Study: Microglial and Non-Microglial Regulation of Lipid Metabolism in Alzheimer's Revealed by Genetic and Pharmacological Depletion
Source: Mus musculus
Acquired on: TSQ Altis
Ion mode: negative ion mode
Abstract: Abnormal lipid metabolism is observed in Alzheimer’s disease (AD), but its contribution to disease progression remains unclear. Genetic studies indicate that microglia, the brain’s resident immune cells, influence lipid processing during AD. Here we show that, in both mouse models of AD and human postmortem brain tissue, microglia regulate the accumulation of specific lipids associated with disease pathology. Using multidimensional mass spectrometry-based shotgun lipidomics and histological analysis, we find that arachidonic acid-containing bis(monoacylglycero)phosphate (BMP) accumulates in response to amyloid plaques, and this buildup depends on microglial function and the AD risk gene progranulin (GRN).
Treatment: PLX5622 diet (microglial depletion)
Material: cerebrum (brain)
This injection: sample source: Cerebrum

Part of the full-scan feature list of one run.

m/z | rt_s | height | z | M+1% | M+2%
601.0 | 14 | 2.0e4 | - | - | -
753.2 | 14 | 1.8e4 | - | - | -
871.7 | 14 | 1.6e4 | - | - | -
643.1 | 14 | 1.3e4 | - | - | -
909.7 | 14 | 1.3e4 | - | - | -
690.5 | 14 | 1.2e4 | 1 | 65 | -
806.0 | 14 | 8.9e3 | - | - | -
762.3 | 14 | 3.1e4 | - | - | -
887.3 | 14 | 2.9e4 | - | - | -
848.9 | 14 | 2.0e4 | 1 | 64 | -
765.2 | 14 | 1.6e4 | - | - | -
904.1 | 14 | 1.3e4 | - | - | -
709.9 | 15 | 2.3e4 | - | - | -
649.3 | 15 | 2.0e4 | - | - | -
735.2 | 15 | 1.9e4 | - | - | -
693.2 | 15 | 1.9e4 | - | - | -
812.2 | 15 | 1.8e4 | - | - | -
713.1 | 15 | 1.5e4 | - | - | -
992.1 | 15 | 1.4e4 | - | - | -
941.0 | 15 | 1.1e4 | - | - | -
677.2 | 16 | 2.2e4 | - | - | -
805.1 | 16 | 2.0e4 | - | - | -
682.9 | 16 | 1.9e4 | - | - | -
717.0 | 16 | 1.9e4 | - | - | -
738.2 | 16 | 1.9e4 | - | - | -
985.2 | 16 | 1.8e4 | - | - | -
831.1 | 16 | 1.4e4 | - | - | -
740.2 | 16 | 1.4e4 | - | - | -
998.3 | 16 | 1.2e4 | - | - | -
838.5 | 17 | 4.1e4 | - | - | -
930.2 | 17 | 2.2e4 | - | - | -
783.2 | 17 | 2.0e4 | - | - | -
890.4 | 17 | 1.9e4 | - | - | -
736.8 | 17 | 1.8e4 | - | - | -
855.2 | 17 | 1.4e4 | - | - | -
605.1 | 18 | 2.5e4 | - | - | -
929.2 | 18 | 1.5e4 | - | - | -
920.6 | 18 | 3.6e4 | - | - | -
910.6 | 18 | 3.1e4 | - | - | -
974.3 | 18 | 2.4e4 | - | - | -
954.3 | 18 | 2.1e4 | 1 | 94 | -
635.0 | 18 | 1.4e4 | - | - | -
964.7 | 18 | 1.2e4 | - | - | -
947.8 | 18 | 1.1e4 | - | - | -
802.4 | 19 | 3.9e4 | - | - | -
656.3 | 19 | 3.9e4 | - | - | -
715.1 | 19 | 3.9e4 | - | - | -
924.6 | 19 | 3.8e4 | - | - | -
942.0 | 19 | 3.3e4 | - | - | -
961.4 | 19 | 3.2e4 | - | - | -
905.4 | 19 | 3.1e4 | - | - | -
994.7 | 19 | 3.0e4 | - | - | -
663.2 | 19 | 2.9e4 | - | - | -
627.4 | 19 | 2.6e4 | - | - | -
965.9 | 19 | 2.6e4 | - | - | -
981.0 | 19 | 2.5e4 | - | - | -
893.3 | 19 | 2.3e4 | - | - | -
707.2 | 19 | 2.2e4 | - | - | -
768.5 | 20 | 1.1e5 | - | - | -
856.5 | 20 | 4.5e4 | - | - | -
952.6 | 20 | 4.3e4 | - | - | -
965.4 | 20 | 3.6e4 | - | - | -
894.4 | 20 | 3.5e4 | - | - | -
988.6 | 20 | 3.0e4 | - | - | -
690.3 | 20 | 3.0e4 | - | - | -
982.1 | 20 | 2.7e4 | 1 | 89 | -
896.4 | 20 | 2.6e4 | - | - | -
630.4 | 20 | 2.6e4 | - | - | -
980.3 | 20 | 2.6e4 | - | - | -
985.1 | 20 | 2.5e4 | 1 | 89 | -
956.3 | 20 | 2.2e4 | - | - | -
957.2 | 20 | 2.2e4 | - | - | -
901.3 | 20 | 1.9e4 | - | - | -
798.5 | 21 | 9.5e4 | - | - | -
907.6 | 21 | 4.5e4 | - | - | -
850.8 | 21 | 4.4e4 | - | - | -
675.2 | 21 | 4.1e4 | - | - | -
951.6 | 21 | 3.5e4 | - | - | -
972.1 | 21 | 3.3e4 | - | - | -
918.5 | 21 | 3.2e4 | - | - | -
877.7 | 21 | 3.1e4 | - | - | -
947.6 | 21 | 3.1e4 | - | - | -
966.8 | 21 | 2.9e4 | 1 | 88 | -
712.4 | 21 | 2.9e4 | - | - | -
990.9 | 21 | 2.8e4 | - | - | -
652.3 | 21 | 2.8e4 | - | - | -
982.7 | 21 | 1.9e4 | - | - | -
667.7 | 21 | 1.8e4 | - | - | -
662.1 | 21 | 1.7e4 | - | - | -
756.4 | 22 | 6.0e4 | - | - | -
991.5 | 22 | 3.6e4 | - | - | -
912.5 | 22 | 3.5e4 | 1 | 66 | -
973.3 | 22 | 3.5e4 | - | - | -
995.6 | 22 | 3.5e4 | - | - | -
904.9 | 22 | 3.2e4 | - | - | -
950.7 | 22 | 2.6e4 | - | - | -
933.2 | 22 | 4.8e4 | 1 | 74 | -
928.6 | 22 | 4.3e4 | - | - | -
899.1 | 22 | 4.0e4 | - | - | -
939.6 | 22 | 3.6e4 | - | - | -
